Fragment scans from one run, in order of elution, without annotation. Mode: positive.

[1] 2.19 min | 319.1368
m/z	Relative
84.0810	10
131.0020	5
211.0642	5
261.1307	31
262.1320	6
319.1371	100

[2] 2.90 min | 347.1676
m/z	Relative
84.0449	3
84.0814	7
86.0955	2
114.0644	5
120.0824	3
121.0638	3
130.0860	4
173.0678	3
210.1276	3
262.1559	3
271.9326	2
277.1318	3
347.1681	100

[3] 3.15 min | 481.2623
m/z	Relative
82.0658	2
84.0802	2
86.0966	2
98.0616	3
116.0735	3
120.0835	3
136.0759	2
224.1049	2
225.1229	2
261.1312	3
263.1434	2
275.1326	2
308.1621	3
337.1840	2
350.2212	2
389.1513	2
479.2469	3
481.2615	100

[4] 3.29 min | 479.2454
m/z	Relative
84.0810	5
110.0657	4
116.0695	6
136.0772	4
255.0925	5
256.1425	4
325.2184	4
381.1452	4
393.2045	4
415.0708	7
475.1723	4
479.2466	100

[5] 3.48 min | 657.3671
m/z	Relative
70.0675	3
86.0950	4
116.0704	3
150.0916	3
156.0787	3
335.1270	3
402.1911	3
615.2752	4
616.2781	3
655.3729	4
657.3659	100

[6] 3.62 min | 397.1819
m/z	Relative
148.0756	6
163.1006	3
176.1044	6
178.1258	3
192.1393	22
193.1416	8
216.1388	16
217.1399	3
234.1480	100
235.1530	23
383.1373	3

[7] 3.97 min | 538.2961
m/z	Relative
129.1019	97
218.1125	100

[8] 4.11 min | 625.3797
m/z	Relative
477.9876	4
540.0065	11
558.0144	3
622.0283	100
623.0311	22

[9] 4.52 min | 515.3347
m/z	Relative
180.1016	5
257.9366	5
513.1938	6
513.3165	16
515.3356	100

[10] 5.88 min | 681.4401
m/z	Relative
681.4396	100

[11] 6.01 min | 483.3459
m/z	Relative
327.1099	2
357.2752	2
431.2432	2
435.2468	4
436.2442	2
437.2630	22
438.2660	4
439.2753	2
449.2633	1
481.3309	3
483.3448	100

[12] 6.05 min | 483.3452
m/z	Relative
299.2590	6
437.2647	37
438.2689	14
481.3256	11
483.3443	100

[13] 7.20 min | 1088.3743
m/z	Relative
467.3478	54
468.3546	14
644.0112	100
645.0133	10

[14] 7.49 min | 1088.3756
m/z	Relative
467.3512	56
468.3530	22
644.0128	100
645.0109	12

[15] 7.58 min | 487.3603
m/z	Relative
263.0480	4
319.1082	5
320.1089	2
375.1744	11
376.1823	3
487.3600	100

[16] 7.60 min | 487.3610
m/z	Relative
263.0468	8
319.1100	12
375.1753	21
376.1731	5
487.3611	100

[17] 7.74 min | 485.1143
m/z	Relative
209.1125	4
375.1734	11
439.4638	5
485.1126	100

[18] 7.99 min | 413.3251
m/z	Relative
189.1560	6
250.9014	5
337.2184	5
413.3231	100

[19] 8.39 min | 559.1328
m/z	Relative
184.8907	4
283.2614	4
559.1322	100

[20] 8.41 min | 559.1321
m/z	Relative
270.9797	1
559.1313	100

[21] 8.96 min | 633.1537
m/z	Relative
184.8881	4
356.0655	3
633.1496	100

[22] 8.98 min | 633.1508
m/z	Relative
223.0620	1
224.0653	1
225.0633	1
226.0477	1
285.0118	1
299.0618	1
355.0770	1
356.0693	1
357.0681	2
633.1502	100

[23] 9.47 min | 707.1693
m/z	Relative
184.8884	2
224.0623	2
284.8160	3
355.0726	2
357.0731	3
707.1697	100

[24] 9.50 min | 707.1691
m/z	Relative
223.0654	1
224.0609	1
225.0484	1
266.9950	1
283.0482	1
285.0135	1
287.0060	1
299.0673	1
300.0634	1
301.0575	1
355.0700	2
356.0722	2
357.0703	2
358.0724	1
359.0301	1
360.0311	1
361.0267	1
707.1691	100

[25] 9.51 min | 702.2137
m/z	Relative
167.0544	12
223.0641	28
224.0658	17
225.0445	18
281.0520	26
285.0105	22
297.0812	12
299.0596	33
301.0641	12
341.0155	15
355.0698	100
356.0747	26
357.0663	15
359.0275	40
361.0252	22
371.0984	16
429.0820	21
430.0916	14

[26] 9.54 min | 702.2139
m/z	Relative
80.9486	14
91.0591	12
223.0628	44
281.0540	28
285.0164	19
286.0148	12
297.0843	17
299.0615	42
300.0631	17
337.1637	13
355.0711	100
356.0789	26
357.0715	15
359.0325	12
371.1047	24
429.0926	24
430.0904	21

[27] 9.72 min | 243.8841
m/z	Relative
83.0604	7
107.0615	6
115.9634	10
117.9617	7
124.0880	100
135.9702	8
148.0882	28
165.1151	5
184.8862	7
192.8736	12
202.8706	12
208.8860	7
210.8826	12

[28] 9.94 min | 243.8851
m/z	Relative
107.0626	5
115.9651	6
124.0875	100
133.9747	5
135.9713	6
148.0857	24
165.1117	8
192.8701	7
194.8656	7
202.8691	13
203.8869	8
210.8861	16
228.8944	10
230.8708	8

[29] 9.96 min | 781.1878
m/z	Relative
147.0633	1
223.0626	3
285.0130	2
299.0644	2
300.0619	1
342.0152	1
343.0175	2
355.0701	4
356.0710	4
357.0688	5
358.0680	1
359.0232	1
361.0279	2
373.1016	1
429.0884	1
430.0902	1
447.1166	1
781.1867	100

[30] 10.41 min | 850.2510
m/z	Relative
149.0444	11
223.0635	24
267.0025	9
281.0517	18
285.0101	20
297.0855	9
299.0621	30
341.0159	10
355.0710	100
356.0722	38
357.0691	21
359.0285	32
360.0319	11
371.1018	42
372.1038	15
429.0887	23
430.0909	10
445.1174	11

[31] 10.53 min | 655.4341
m/z	Relative
123.0407	3
417.2383	4
445.2715	22
446.2736	6
460.2958	79
461.2982	28
462.3016	4
655.4338	100

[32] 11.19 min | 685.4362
m/z	Relative
685.4362	100

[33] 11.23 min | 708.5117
m/z	Relative
132.9876	5
158.9634	6
195.0637	4
226.9547	6
249.1098	4
439.2038	18
440.2107	6
495.2657	91
496.2700	35
551.3285	88
552.3311	35
553.3235	6
607.3930	100
608.3958	47
609.3972	8
663.4520	82
664.4556	32
705.4712	5

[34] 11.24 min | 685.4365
m/z	Relative
685.4354	100

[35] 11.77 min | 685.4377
m/z	Relative
90.9769	3
123.0420	2
158.9636	6
216.9201	3
226.9537	7
237.1133	2
243.9570	3
255.0608	2
315.1904	2
325.0212	3
351.1750	2
381.1848	2
397.1815	2
683.3539	2
683.6239	2
685.4355	100

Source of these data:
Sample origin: Mus musculus
Acquired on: maXis
Genotype: TH-Cre
Time: day 9 of C21
Treatment: activating DREADD virus with C21
Material: feces
